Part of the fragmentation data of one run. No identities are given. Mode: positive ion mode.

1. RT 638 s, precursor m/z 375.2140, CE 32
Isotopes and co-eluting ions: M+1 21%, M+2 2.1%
m/z & height \\
375.2141 & 999 \\
357.2005 & 21 \\

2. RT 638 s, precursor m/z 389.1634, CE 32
m/z & height \\
371.1348 & 999 \\
375.2013 & 290 \\
357.1923 & 152 \\
229.0307 & 107 \\
204.9936 & 80 \\
353.1247 & 68 \\
387.1252 & 67 \\
72.9371 & 59 \\
145.0645 & 59 \\
220.9858 & 57 \\

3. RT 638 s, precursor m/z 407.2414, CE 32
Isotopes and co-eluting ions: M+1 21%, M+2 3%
m/z & height \\
390.1425 & 999 \\
376.2051 & 338 \\
391.1519 & 287 \\
372.1377 & 271 \\
358.1885 & 162 \\
394.1908 & 111 \\
389.1315 & 110 \\
373.1713 & 70 \\
189.0053 & 63 \\
277.0780 & 56 \\

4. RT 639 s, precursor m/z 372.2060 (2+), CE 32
m/z & height \\
391.1789 & 999 \\
354.1758 & 338 \\
355.1867 & 326 \\
299.1998 & 322 \\
317.2104 & 318 \\
390.1647 & 122 \\
392.1830 & 117 \\
409.1903 & 100 \\
159.1176 & 80 \\
331.1243 & 78 \\

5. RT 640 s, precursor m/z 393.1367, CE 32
m/z & height \\
375.1833 & 999 \\
391.1180 & 406 \\
213.0228 & 195 \\
357.1747 & 174 \\
279.0665 & 173 \\
189.0228 & 168 \\
191.0023 & 158 \\
339.0875 & 150 \\
225.0222 & 118 \\
176.9857 & 118 \\

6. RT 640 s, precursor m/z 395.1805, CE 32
m/z & height \\
377.1660 & 999 \\
381.1601 & 258 \\
301.1089 & 187 \\
363.1484 & 186 \\
355.1872 & 100 \\
116.9932 & 93 \\
77.9692 & 86 \\
172.0482 & 85 \\
345.1391 & 69 \\
375.1754 & 67 \\

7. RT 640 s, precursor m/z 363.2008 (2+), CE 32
m/z & height \\
391.1783 & 999 \\
345.1321 & 371 \\
299.1991 & 370 \\
373.1654 & 354 \\
317.2096 & 276 \\
331.1133 & 261 \\
349.1201 & 254 \\
392.1860 & 154 \\
381.1602 & 146 \\
313.1811 & 128 \\

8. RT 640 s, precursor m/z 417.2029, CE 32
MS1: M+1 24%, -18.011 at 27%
m/z & height \\
397.1971 & 999 \\
379.1878 & 692 \\
399.2167 & 301 \\
285.1107 & 122 \\
385.2039 & 91 \\
361.1755 & 86 \\
377.1972 & 72 \\
267.0944 & 67 \\
381.1926 & 67 \\
302.8142 & 54 \\

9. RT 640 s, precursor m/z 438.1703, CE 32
m/z & height \\
392.1814 & 999 \\
388.1330 & 387 \\
406.1453 & 300 \\
374.1703 & 300 \\
344.1066 & 126 \\
410.1911 & 109 \\
420.1617 & 105 \\
362.1127 & 89 \\
55.9345 & 72 \\
302.7932 & 69 \\

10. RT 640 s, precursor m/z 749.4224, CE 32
m/z & height \\
397.1967 & 999 \\
187.1082 & 84 \\
395.1783 & 50 \\
396.1808 & 46 \\
375.2151 & 40 \\

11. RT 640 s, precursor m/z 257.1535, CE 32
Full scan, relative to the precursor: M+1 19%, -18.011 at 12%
m/z & height \\
257.1519 & 999 \\
159.0805 & 291 \\
117.0700 & 264 \\
197.1322 & 212 \\
239.1424 & 204 \\
173.0962 & 101 \\
131.0860 & 98 \\
211.1491 & 93 \\
229.1575 & 82 \\
143.0856 & 70 \\

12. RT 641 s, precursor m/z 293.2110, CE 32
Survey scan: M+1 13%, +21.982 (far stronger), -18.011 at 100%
m/z & height \\
275.2003 & 999 \\
109.1009 & 426 \\
67.0543 & 420 \\
248.9009 & 347 \\
257.1910 & 291 \\
189.0065 & 278 \\
159.1165 & 233 \\
220.8830 & 224 \\
107.0859 & 208 \\
133.1019 & 201 \\

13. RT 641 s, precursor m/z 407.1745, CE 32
m/z & height \\
389.1439 & 999 \\
371.1324 & 335 \\
309.0777 & 290 \\
337.1344 & 255 \\
375.2129 & 168 \\
319.1193 & 141 \\
291.0679 & 115 \\
273.0537 & 92 \\
283.0622 & 90 \\
345.1328 & 62 \\

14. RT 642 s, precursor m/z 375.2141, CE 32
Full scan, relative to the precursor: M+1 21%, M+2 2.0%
m/z & height \\
375.2140 & 999 \\
357.1992 & 16 \\

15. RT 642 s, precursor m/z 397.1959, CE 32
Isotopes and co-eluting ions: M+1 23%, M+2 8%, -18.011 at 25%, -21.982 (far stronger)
m/z & height \\
397.1963 & 999 \\
379.1909 & 53 \\
281.1126 & 27 \\
303.1346 & 16 \\
377.1786 & 15 \\
365.1659 & 13 \\
299.1238 & 10 \\
361.1265 & 7 \\
317.0858 & 6 \\
357.2050 & 6 \\

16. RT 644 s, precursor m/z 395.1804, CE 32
m/z & height \\
377.1678 & 999 \\
355.1887 & 133 \\
116.9922 & 108 \\
77.9688 & 103 \\
172.0473 & 87 \\
295.1729 & 84 \\
279.0909 & 62 \\
375.1640 & 44 \\

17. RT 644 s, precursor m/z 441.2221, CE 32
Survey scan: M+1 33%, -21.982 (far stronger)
m/z & height \\
441.2182 & 999 \\
423.1673 & 292 \\
421.1515 & 231 \\
391.1409 & 180 \\
409.1481 & 126 \\
189.0061 & 104 \\
170.9962 & 75 \\
389.1280 & 72 \\
265.0736 & 69 \\
185.0119 & 66 \\

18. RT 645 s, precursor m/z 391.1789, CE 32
m/z & height \\
293.1055 & 999 \\
373.1708 & 866 \\
275.0964 & 482 \\
149.0234 & 217 \\
267.0916 & 159 \\
355.1597 & 139 \\
249.0809 & 124 \\
311.1187 & 102 \\
187.0062 & 75 \\
185.9985 & 65 \\

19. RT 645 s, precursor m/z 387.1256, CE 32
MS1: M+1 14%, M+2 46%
m/z & height \\
355.1866 & 999 \\
369.1189 & 482 \\
373.1805 & 188 \\
317.1018 & 161 \\
285.1474 & 131 \\
72.9370 & 129 \\
55.9341 & 104 \\
299.0863 & 96 \\
259.0368 & 83 \\
204.9911 & 75 \\

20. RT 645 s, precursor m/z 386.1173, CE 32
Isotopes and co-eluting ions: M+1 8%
m/z & height \\
386.1177 & 999 \\
330.0917 & 470 \\
55.9347 & 421 \\
354.1765 & 419 \\
276.0459 & 257 \\
368.1147 & 216 \\
230.0402 & 196 \\
353.1747 & 140 \\
139.9922 & 122 \\
260.0538 & 122 \\

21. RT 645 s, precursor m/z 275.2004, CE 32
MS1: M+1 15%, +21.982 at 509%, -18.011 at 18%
m/z & height \\
119.0857 & 999 \\
105.0699 & 997 \\
147.1170 & 890 \\
133.1009 & 754 \\
159.1169 & 673 \\
147.0806 & 613 \\
257.1527 & 506 \\
91.0542 & 504 \\
131.0863 & 481 \\
145.1007 & 463 \\

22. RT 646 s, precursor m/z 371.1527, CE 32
m/z & height \\
353.1722 & 999 \\
283.1300 & 112 \\

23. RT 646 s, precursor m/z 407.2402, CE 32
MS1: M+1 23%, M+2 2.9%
m/z & height \\
407.2405 & 999 \\
389.2338 & 43 \\
389.1557 & 5 \\

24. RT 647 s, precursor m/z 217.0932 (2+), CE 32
m/z & height \\
149.5757 & 999 \\
99.0805 & 789 \\
189.0219 & 687 \\
199.1124 & 444 \\
172.5692 & 409 \\
202.9617 & 375 \\
171.1150 & 282 \\
186.9685 & 243 \\
203.0161 & 239 \\
189.1268 & 201 \\

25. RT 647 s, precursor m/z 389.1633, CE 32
m/z & height \\
371.1314 & 999 \\
331.0988 & 226 \\
319.1266 & 118 \\
357.1956 & 94 \\
375.1982 & 83 \\
199.0211 & 77 \\
387.1232 & 64 \\
72.9376 & 63 \\
265.0660 & 61 \\
353.1235 & 56 \\

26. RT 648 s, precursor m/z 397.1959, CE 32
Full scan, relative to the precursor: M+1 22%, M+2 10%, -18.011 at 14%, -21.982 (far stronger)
m/z & height \\
397.1964 & 999 \\
379.1869 & 111 \\
357.2036 & 18 \\
281.1124 & 5 \\

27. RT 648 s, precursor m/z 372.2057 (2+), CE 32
m/z & height \\
391.1794 & 999 \\
299.2009 & 837 \\
374.1721 & 327 \\
355.1584 & 309 \\
317.2112 & 200 \\
275.1636 & 196 \\
392.1822 & 145 \\
336.1838 & 133 \\
300.2047 & 120 \\
201.1275 & 120 \\

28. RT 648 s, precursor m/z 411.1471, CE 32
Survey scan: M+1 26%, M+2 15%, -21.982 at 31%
m/z & height \\
391.1218 & 999 \\
411.1508 & 711 \\
339.0897 & 535 \\
397.1470 & 452 \\
379.1266 & 404 \\
393.1381 & 357 \\
187.0066 & 312 \\
361.1233 & 303 \\
191.0003 & 284 \\
409.1324 & 213 \\

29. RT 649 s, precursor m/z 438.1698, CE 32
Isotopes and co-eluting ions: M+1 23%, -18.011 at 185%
m/z & height \\
388.1343 & 999 \\
406.1489 & 239 \\
392.1835 & 220 \\
277.0523 & 181 \\
344.1046 & 132 \\
282.0571 & 109 \\
55.9346 & 95 \\
370.1295 & 68 \\
321.0775 & 62 \\
303.0676 & 62 \\

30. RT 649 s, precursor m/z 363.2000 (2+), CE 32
m/z & height \\
373.1683 & 999 \\
299.2012 & 353 \\
391.1793 & 276 \\
374.1711 & 171 \\
355.1574 & 146 \\
317.2125 & 94 \\
275.1660 & 61 \\
281.1904 & 54 \\
300.2071 & 49 \\
336.1851 & 46 \\

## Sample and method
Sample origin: Homo sapiens
Mass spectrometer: Thermo Q Exactive HF-X Orbitrap
Clinical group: normal semen quality
Material: seminal plasma
Birth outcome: Not-live birth
Sample: seminal quality: NSQ; chromatography: Reversed phase; Acquity UPLC HSS T3 C18 (100 x 2.1mm, 1.8um)
Dataset: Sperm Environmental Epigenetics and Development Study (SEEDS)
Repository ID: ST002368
